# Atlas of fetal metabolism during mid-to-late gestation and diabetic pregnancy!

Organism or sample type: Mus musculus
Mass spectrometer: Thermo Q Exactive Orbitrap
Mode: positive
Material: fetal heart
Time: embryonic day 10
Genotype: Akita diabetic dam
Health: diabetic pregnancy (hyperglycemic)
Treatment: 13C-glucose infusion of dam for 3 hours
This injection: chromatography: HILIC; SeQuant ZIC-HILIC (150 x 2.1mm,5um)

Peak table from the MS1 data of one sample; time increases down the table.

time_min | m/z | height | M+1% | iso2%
15.15 | 126.053 | 9.2e3 | - | -
15.15 | 161.999 | 6.5e3 | - | -
15.15 | 212.077 | 6.3e3 | - | -
15.15 | 239.015 | 4.9e3 | - | -
15.15 | 220.897 | 4.4e3 | - | -
15.15 | 536.865 | 4.3e3 | - | -
15.21 | 120.973 | 6.6e4 | 12 | 12
15.21 | 136.950 | 2.6e4 | - | -
15.21 | 222.921 | 1.6e4 | - | -
15.21 | 378.875 | 8.8e3 | - | -
15.21 | 160.902 | 8.0e3 | - | -
15.21 | 242.911 | 6.6e3 | - | -
15.21 | 384.906 | 6.1e3 | - | -
15.21 | 180.940 | 5.7e3 | - | -
15.21 | 200.895 | 4.9e3 | - | -
15.27 | 218.896 | 1.9e4 | - | -
15.27 | 244.903 | 1.1e4 | - | -
15.27 | 120.024 | 1.0e4 | - | -
15.27 | 242.908 | 6.4e3 | - | -
15.27 | 240.919 | 6.3e3 | - | -
15.27 | 222.947 | 6.0e3 | - | -
15.27 | 142.939 | 4.7e3 | - | -
15.33 | 212.063 | 2.5e4 | - | -
15.33 | 212.106 | 2.0e4 | - | -
15.33 | 362.898 | 1.5e4 | - | -
15.33 | 162.071 | 1.4e4 | - | -
15.33 | 422.866 | 1.3e4 | - | -
15.33 | 266.915 | 1.0e4 | - | -
15.33 | 215.077 | 7.9e3 | - | -
15.33 | 524.859 | 7.5e3 | - | -
15.33 | 528.832 | 7.2e3 | - | -
15.33 | 198.962 | 5.9e3 | - | -
15.33 | 184.967 | 5.7e3 | - | -
15.33 | 326.885 | 4.6e3 | - | -
15.33 | 255.070 | 4.6e3 | - | -
15.33 | 164.921 | 4.6e3 | - | -
15.33 | 144.043 | 4.6e3 | - | -
15.38 | 202.922 | 1.3e5 | - | -
15.38 | 186.945 | 1.2e5 | 11 | 14
15.38 | 164.931 | 9.3e4 | - | -
15.38 | 226.937 | 9.0e4 | 11 | 13
15.38 | 184.921 | 6.8e4 | - | -
15.38 | 119.040 | 4.7e4 | - | -
15.38 | 186.913 | 4.1e4 | - | -
15.38 | 218.949 | 3.0e4 | - | -
15.38 | 406.888 | 1.6e4 | - | -
15.38 | 340.042 | 1.3e4 | - | -
15.38 | 310.913 | 9.8e3 | - | -
15.38 | 262.939 | 8.9e3 | - | -
15.38 | 284.921 | 8.2e3 | - | -
15.38 | 248.913 | 8.1e3 | - | -
15.38 | 306.929 | 7.3e3 | - | -
15.38 | 246.923 | 6.5e3 | - | -
15.38 | 328.885 | 6.3e3 | - | -
15.38 | 462.860 | 5.7e3 | - | -
15.38 | 324.861 | 5.7e3 | - | -
15.44 | 74.097 | 1.1e5 | - | -
15.44 | 268.894 | 8.3e4 | - | -
15.44 | 292.909 | 7.7e4 | 12 | 14
15.44 | 358.881 | 4.9e4 | - | -
15.44 | 308.887 | 4.6e4 | - | -
15.44 | 226.905 | 3.9e4 | - | -
15.44 | 374.858 | 3.1e4 | - | -
15.44 | 266.898 | 2.6e4 | - | -
15.44 | 166.047 | 2.5e4 | - | -
15.44 | 182.024 | 1.9e4 | - | -
15.44 | 530.815 | 1.9e4 | - | -
15.44 | 204.923 | 1.7e4 | - | -
15.44 | 362.024 | 1.5e4 | - | -
15.44 | 402.017 | 1.2e4 | - | -
15.44 | 352.876 | 1.1e4 | - | -
15.44 | 270.895 | 1.0e4 | - | -
15.44 | 424.024 | 9.5e3 | - | -
15.44 | 328.911 | 9.4e3 | - | -
15.44 | 550.813 | 6.1e3 | - | -
15.44 | 290.911 | 5.4e3 | - | -
15.49 | 398.874 | 3.8e4 | - | -
15.49 | 464.846 | 3.6e4 | - | -
15.49 | 414.851 | 2.3e4 | - | -
15.49 | 570.811 | 1.7e4 | - | -
15.49 | 546.794 | 1.6e4 | - | -
15.49 | 480.822 | 1.4e4 | - | -
15.49 | 145.019 | 8.1e3 | - | -
15.55 | 444.852 | 1.6e4 | - | -
15.55 | 808.800 | 7.8e3 | - | -
15.55 | 506.852 | 7.4e3 | - | -
15.55 | 484.845 | 6.2e3 | - | -
15.71 | 70.316 | 1.9e4 | - | -
15.71 | 79.647 | 1.6e4 | - | -
15.77 | 915.797 | 5.4e4 | - | -
15.77 | 146.166 | 5.1e4 | - | -
15.77 | 184.962 | 2.2e4 | - | -
15.77 | 718.804 | 2.2e4 | - | -
15.77 | 178.036 | 1.7e4 | - | -
15.82 | 168.887 | 2.2e5 | - | -
15.82 | 128.933 | 1.7e5 | - | -
15.82 | 928.759 | 8.7e4 | - | -
15.82 | 168.916 | 8.4e4 | - | -
15.82 | 234.823 | 8.1e4 | - | -
15.82 | 140.972 | 6.0e4 | - | -
